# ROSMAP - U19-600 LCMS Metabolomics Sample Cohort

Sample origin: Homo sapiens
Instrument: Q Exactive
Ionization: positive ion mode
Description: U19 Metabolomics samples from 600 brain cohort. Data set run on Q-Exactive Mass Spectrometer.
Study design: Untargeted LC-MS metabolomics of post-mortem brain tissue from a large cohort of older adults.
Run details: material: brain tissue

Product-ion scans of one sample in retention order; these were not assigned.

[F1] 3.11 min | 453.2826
| M/Z | I |
| ----- | ----- |
| 71.0498 | 53 |
| 85.0655 | 35 |
| 85.0902 | 37 |
| 94.9758 | 40 |
| 98.0605 | 51 |
| 111.0809 | 48 |
| 125.0597 | 42 |
| 147.1480 | 39 |
| 166.0860 | 46 |
| 186.1812 | 37 |
| 297.1543 | 42 |
| 337.2022 | 42 |
| 402.9384 | 37 |
| 426.1001 | 44 |
| 448.4966 | 47 |
| 453.2820 | 1000 |

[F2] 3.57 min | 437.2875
| M/Z | I |
| ----- | ----- |
| 62.8844 | 36 |
| 82.9022 | 34 |
| 90.8814 | 34 |
| 91.8864 | 41 |
| 93.0705 | 46 |
| 95.0858 | 40 |
| 99.0445 | 52 |
| 109.0649 | 45 |
| 109.1015 | 38 |
| 125.0963 | 68 |
| 127.0757 | 47 |
| 132.8492 | 42 |
| 149.0965 | 37 |
| 241.1439 | 42 |
| 269.7964 | 35 |
| 278.2781 | 35 |
| 290.7977 | 39 |
| 349.1325 | 38 |
| 437.2873 | 1000 |

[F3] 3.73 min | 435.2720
| M/Z | I |
| ----- | ----- |
| 71.0498 | 42 |
| 93.0704 | 61 |
| 95.0496 | 64 |
| 95.0859 | 50 |
| 97.0654 | 40 |
| 109.0652 | 49 |
| 121.1013 | 60 |
| 125.0961 | 104 |
| 131.1497 | 38 |
| 135.0807 | 49 |
| 149.0235 | 102 |
| 151.1115 | 44 |
| 153.0909 | 70 |
| 167.1070 | 44 |
| 185.1176 | 50 |
| 189.1123 | 79 |
| 217.9330 | 45 |
| 308.6826 | 40 |
| 335.1816 | 40 |
| 412.0620 | 38 |
| 417.2603 | 57 |
| 435.2717 | 1000 |

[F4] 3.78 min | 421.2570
| M/Z | I |
| ----- | ----- |
| 59.0500 | 87 |
| 90.9771 | 145 |
| 91.8874 | 106 |
| 95.0497 | 68 |
| 95.0860 | 77 |
| 97.0652 | 70 |
| 99.0445 | 55 |
| 107.0857 | 78 |
| 109.0649 | 70 |
| 109.1014 | 63 |
| 121.0653 | 63 |
| 123.0421 | 81 |
| 125.0964 | 79 |
| 133.1012 | 99 |
| 153.0910 | 67 |
| 155.1068 | 136 |
| 169.0861 | 70 |
| 173.1175 | 133 |
| 197.1173 | 135 |
| 223.0943 | 104 |
| 231.1392 | 64 |
| 421.2564 | 1000 |

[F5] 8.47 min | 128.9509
| M/Z | I |
| ----- | ----- |
| 77.9994 | 106 |
| 86.0069 | 61 |
| 87.0046 | 1000 |
| 96.0098 | 94 |
| 111.9686 | 54 |
| 113.9639 | 760 |

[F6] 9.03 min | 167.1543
| M/Z | I |
| ----- | ----- |
| 84.9603 | 1000 |
| 102.9707 | 188 |
| 120.9811 | 75 |
| 128.0196 | 49 |
| 143.9969 | 53 |
| 146.0300 | 60 |
| 167.1543 | 321 |
